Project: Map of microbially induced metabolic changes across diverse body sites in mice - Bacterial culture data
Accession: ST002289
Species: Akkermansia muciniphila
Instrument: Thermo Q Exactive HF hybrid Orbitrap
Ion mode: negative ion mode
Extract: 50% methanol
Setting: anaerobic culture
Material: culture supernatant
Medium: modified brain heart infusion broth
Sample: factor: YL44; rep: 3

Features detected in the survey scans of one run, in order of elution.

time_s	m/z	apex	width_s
290	246.846	3.3e4	13
290	185.948	2.3e4	3
290	248.921	2.2e4	19
290	144.991	1.8e4	4
290	119.946	1.5e4	8
290	97.931	1.1e4	23
290	289.878	1.1e4	4
291	347.093	8.5e4	16
291	61.979	3.1e4	5
291	309.042	2.0e4	4
291	161.913	1.7e4	18
291	198.807	1.4e4	13
291	308.076	1.2e4	4
292	146.965	1.1e5	7
292	224.826	5.1e4	7
292	130.014	4.9e4	6
292	222.829	4.8e4	6
292	187.071	4.4e4	11
292	244.849	4.1e4	11
292	193.815	3.3e4	15
292	207.918	2.7e4	8
292	328.150	2.0e4	9
292	222.810	1.8e4	13
292	312.975	1.7e4	12
292	201.801	6.7e4	13
292	101.980	3.1e4	8
292	129.975	2.9e4	7
292	226.823	1.3e4	8
292	278.069	1.3e4	5
292	162.041	1.2e4	5
292	174.001	1.2e4	7
292	267.856	1.1e4	13
293	375.150	1.1e5	6
293	220.813	6.4e4	12
293	441.197	4.4e4	7
293	184.072	3.5e4	6
293	387.139	2.3e4	5
293	115.016	1.8e4	5
293	187.860	1.4e4	7
293	273.108	1.1e4	7
293	218.816	6.6e4	13
293	200.017	2.4e4	7
293	332.112	2.0e4	4
293	366.090	1.8e4	5
293	248.843	1.3e4	13
294	278.062	1.2e4	7
294	68.995	1.2e4	10
295	266.063	7.0e4	8
295	185.056	5.8e4	14
295	160.007	2.5e4	6
295	300.082	2.1e4	5
295	344.006	1.2e4	7
296	283.053	2.9e4	7
296	197.056	2.4e4	6
296	127.051	2.1e4	7
296	397.207	1.2e4	10
296	295.102	8.8e4	8
296	287.993	3.4e4	10
296	253.068	2.1e4	7
296	155.032	1.9e4	9
296	315.988	1.5e4	10
296	322.064	1.3e4	6
297	305.069	8.2e4	4
297	260.969	5.3e4	9
297	404.181	5.0e4	3
297	600.247	3.4e4	13
297	400.145	3.4e4	8
297	413.181	2.1e4	4
297	125.046	1.8e4	6
297	285.144	1.7e4	11
297	227.053	1.5e4	8
297	89.008	1.4e4	22
298	317.134	1.7e4	6
298	172.998	1.6e4	9
298	117.030	1.3e4	6
298	340.150	1.2e4	4
298	199.000	1.2e4	8
298	271.129	7.1e4	6
298	116.035	6.4e4	11
298	406.142	6.4e4	4
298	74.024	2.8e4	7
298	508.275	2.8e4	6
298	345.129	2.5e4	6
298	98.024	2.1e4	9
298	262.969	1.8e4	8
298	297.069	1.6e4	7
298	115.063	1.4e4	6
298	331.113	1.4e4	6
298	405.101	1.3e4	4
298	104.035	1.3e4	7
298	300.988	1.2e4	7
298	483.146	1.1e4	4
299	396.114	1.1e5	6
299	352.088	9.3e4	5
299	303.049	7.0e4	6
299	383.119	5.1e4	4
299	330.068	3.8e4	5
299	214.032	3.5e4	9
299	414.125	3.0e4	5
299	535.152	3.0e4	4
299	418.096	1.9e4	5
299	413.002	1.9e4	6
299	357.104	1.6e4	6
299	552.178	1.6e4	6
299	245.970	1.5e4	11
299	272.906	1.2e4	7
299	287.980	1.2e4	5
300	335.059	1.0e5	6
300	255.821	7.3e4	20
300	348.131	5.2e4	5
300	135.031	4.5e4	6
300	745.354	3.8e4	10
300	268.069	3.5e4	6
300	270.909	2.6e4	6
300	397.171	2.5e4	5
300	440.067	1.5e4	4
300	374.070	1.4e4	4
300	326.108	1.3e4	6
300	461.181	1.3e4	3
300	103.040	1.3e4	55
300	415.002	1.2e4	6
300	325.031	1.2e4	6
300	241.082	9.1e4	6
300	373.123	7.3e4	6
300	319.095	4.4e4	4
300	456.179	3.8e4	5
300	128.062	2.3e4	9
300	181.071	1.5e4	4
300	351.033	1.2e4	6
300	89.040	1.2e4	12
300	275.087	1.2e4	8
301	168.066	1.4e4	8
301	226.082	1.4e4	7
302	223.071	7.7e4	4
302	132.030	5.1e4	13
302	180.066	4.8e4	4
302	246.061	4.7e4	7
302	118.924	4.3e4	22
302	185.949	2.6e4	5
303	257.818	7.3e4	20
303	419.155	1.5e4	4
303	336.119	1.0e5	4
303	326.090	2.6e4	4
303	411.223	2.0e4	5
303	375.129	1.8e4	5
303	242.102	1.6e4	13
303	278.827	1.3e4	21
303	353.109	1.1e4	4
304	334.116	2.7e4	5
304	230.066	2.3e4	8
304	181.071	2.2e4	7
304	361.135	1.7e4	6
304	383.155	1.4e4	6
305	283.067	1.1e5	5
305	346.139	5.9e4	4
305	169.833	3.1e4	16
305	381.084	2.4e4	6
305	582.312	2.2e4	3
305	259.815	2.1e4	19
305	230.012	1.8e4	7
305	322.935	1.3e4	17
305	201.039	1.2e4	6
306	187.024	6.6e4	5
306	188.948	4.7e4	44
306	249.807	4.2e4	17
306	159.869	3.8e4	6
306	209.066	2.6e4	27
306	397.207	2.6e4	5
306	234.112	2.4e4	11
306	201.087	1.5e4	7
306	375.139	1.3e4	5
306	256.058	1.1e4	8
306	184.072	1.1e5	5
306	228.098	9.3e4	5
306	455.213	2.8e4	5
306	266.087	2.7e4	8
307	174.040	3.5e4	7
307	171.831	1.2e4	16
308	185.949	3.1e4	7
308	144.943	2.0e4	46
308	220.027	1.7e4	9
308	324.155	1.5e4	6
308	89.009	1.4e4	13
309	218.066	6.4e4	5
309	112.040	1.4e4	6
309	455.249	1.1e4	5
309	343.090	9.7e4	4
309	159.029	6.1e4	7
309	360.119	5.2e4	4
309	390.165	4.1e4	4
309	167.836	4.1e4	16
309	311.079	3.6e4	4
309	445.153	3.5e4	4
309	562.247	3.3e4	5
309	338.098	3.3e4	4
309	260.022	3.2e4	5
309	441.233	1.9e4	4
309	551.212	1.8e4	3
309	290.102	1.8e4	9
309	437.940	1.7e4	3
309	435.943	1.6e4	4
309	375.027	1.6e4	4
309	404.144	1.4e4	4
309	169.834	1.4e4	15
309	560.208	1.3e4	3
309	495.257	1.3e4	4
309	421.032	1.2e4	4
309	276.100	1.2e4	3
310	200.056	3.2e4	8
310	530.236	1.7e4	5
310	176.056	1.7e4	14
310	217.034	1.4e4	5
310	186.040	1.2e4	6
311	142.050	5.1e4	16
312	249.807	3.6e4	6
312	535.185	2.0e4	4
312	344.091	9.3e4	4
312	295.051	7.2e4	4
312	322.070	7.2e4	4
312	257.113	6.6e4	4
312	419.915	3.2e4	4
312	358.999	3.0e4	4
312	421.913	3.0e4	4
312	439.137	2.9e4	4
312	284.124	2.8e4	12
312	360.999	2.6e4	4
312	386.986	2.4e4	4
312	544.180	2.4e4	4
312	260.074	2.3e4	4
312	260.072	2.2e4	4
312	405.004	2.2e4	4
312	317.033	2.1e4	4
312	388.117	1.9e4	4
312	343.036	1.9e4	4
312	404.181	1.8e4	4
312	483.244	1.8e4	9
312	318.057	1.7e4	4
312	89.040	1.4e4	27
312	215.085	1.4e4	4
312	243.134	1.3e4	13
312	290.033	1.2e4	7
312	395.049	1.2e4	4
313	134.865	9.6e4	25
313	136.862	5.9e4	25
313	159.869	4.8e4	3
313	366.072	1.6e4	4
313	182.056	1.5e4	6
314	157.061	5.2e4	5
314	330.111	3.1e4	3
315	136.861	1.7e4	20
315	185.027	1.4e4	12
315	455.249	1.3e4	5
316	157.011	1.1e5	38
316	342.165	7.2e4	5
316	188.932	2.8e4	43
316	140.985	2.3e4	69
317	310.064	3.0e4	10
317	222.043	2.7e4	6
317	154.098	1.2e4	3
317	310.118	1.2e4	3
318	231.098	9.0e4	7
318	362.874	2.1e4	81
318	272.933	2.0e4	5
318	240.996	1.6e4	5
318	278.069	1.3e4	5
318	185.949	2.4e4	15
318	266.087	2.1e4	14
318	263.102	1.8e4	8
318	383.192	1.5e4	6
318	227.049	1.4e4	4
320	254.066	3.7e4	8
320	92.929	3.1e4	23
320	226.035	2.6e4	8
320	136.894	1.9e4	30
320	356.145	1.9e4	7
320	136.909	1.6e4	38
320	146.982	1.2e4	36
321	346.139	9.1e4	5
321	249.807	8.4e4	13
321	441.234	7.8e4	6
321	218.066	7.8e4	6
321	160.841	6.6e4	8
321	162.838	5.4e4	13
321	404.181	4.3e4	4
321	390.165	3.1e4	4
321	260.915	2.7e4	27
321	164.057	2.3e4	5
321	183.847	1.8e4	8
321	104.953	1.7e4	33
321	164.835	1.5e4	15
321	356.254	4.4e4	5
321	180.899	2.4e4	38
323	90.933	8.4e4	32
323	438.165	5.8e4	4
323	84.990	5.2e4	39
323	625.300	5.1e4	5
323	469.228	4.0e4	4
323	277.154	3.9e4	5
323	305.098	1.8e4	4
323	227.066	1.3e4	6
324	194.923	7.2e4	31
324	148.918	7.2e4	35
324	166.054	5.0e4	80
324	258.915	3.0e4	34
324	217.082	2.1e4	5
324	115.020	1.6e4	39
324	374.129	1.5e4	32
324	273.108	9.5e4	5
324	250.059	1.6e4	5
324	191.931	1.4e4	36
325	196.072	6.8e4	5
325	291.097	3.2e4	6
325	284.098	2.6e4	83
325	415.164	2.2e4	4
325	260.087	1.6e4	5
325	282.069	1.6e4	6
325	372.155	1.5e4	4
325	301.139	1.2e4	7
325	229.118	1.2e4	7
326	111.008	8.1e4	6
326	306.069	3.0e4	6
326	414.161	2.6e4	4
326	463.179	2.5e4	5
326	220.082	1.2e4	12
326	339.999	1.2e4	5
326	417.173	1.2e4	5
326	89.040	1.1e4	28
326	155.082	1.1e5	6
326	514.192	9.6e4	3
326	421.132	7.9e4	4
326	484.177	7.2e4	5
326	300.996	6.2e4	6
326	382.100	5.7e4	4
326	298.996	5.5e4	5
326	345.092	4.8e4	7
326	283.032	4.8e4	6
326	171.040	4.7e4	9
326	197.807	3.5e4	6
326	269.038	3.2e4	6
326	335.046	3.0e4	6
326	595.271	3.0e4	4
326	379.134	2.6e4	6
326	195.810	2.6e4	6
326	359.912	2.1e4	4
326	328.113	2.0e4	6
326	199.804	1.9e4	6
326	350.090	1.9e4	4
326	498.218	1.8e4	3
326	361.909	1.8e4	3
326	259.027	1.6e4	6
326	273.001	1.6e4	5
326	560.234	1.5e4	4
326	455.070	1.5e4	3
326	536.174	1.4e4	3
326	334.116	1.3e4	4
327	262.067	1.0e5	5
327	200.069	6.3e4	6
327	345.001	4.6e4	6
327	221.053	4.5e4	6
327	326.983	3.3e4	5
327	225.087	3.1e4	33
327	401.129	2.9e4	5
327	102.933	2.7e4	20
327	311.085	2.7e4	6
327	203.817	2.3e4	7
327	293.994	1.9e4	5
327	322.978	1.4e4	5
327	104.929	1.3e4	29
328	257.030	5.3e4	6
328	180.813	4.7e4	8
328	200.128	3.0e4	13
328	161.056	2.6e4	6
328	118.050	2.5e4	7
328	629.265	2.2e4	4
328	344.145	1.8e4	5
328	289.040	1.2e4	6
329	268.752	8.6e4	7
329	330.111	8.6e4	4
329	180.812	4.8e4	8
329	272.748	3.7e4	7
329	443.249	1.6e4	5
329	182.810	1.5e4	7
329	356.127	1.0e5	6
329	224.762	9.6e4	4
329	274.056	8.6e4	6
329	220.766	5.4e4	4
329	226.760	2.2e4	4
329	443.140	1.5e4	4
329	146.906	1.3e4	4
330	203.819	8.1e4	6
330	305.080	7.5e4	4
330	265.043	5.5e4	5
330	328.150	4.7e4	5
330	290.102	1.6e4	8
330	239.139	1.2e4	6
331	287.124	4.4e4	7
331	204.790	1.6e4	6
331	206.789	1.4e4	4
331	171.029	1.3e4	7
332	180.972	2.6e4	32
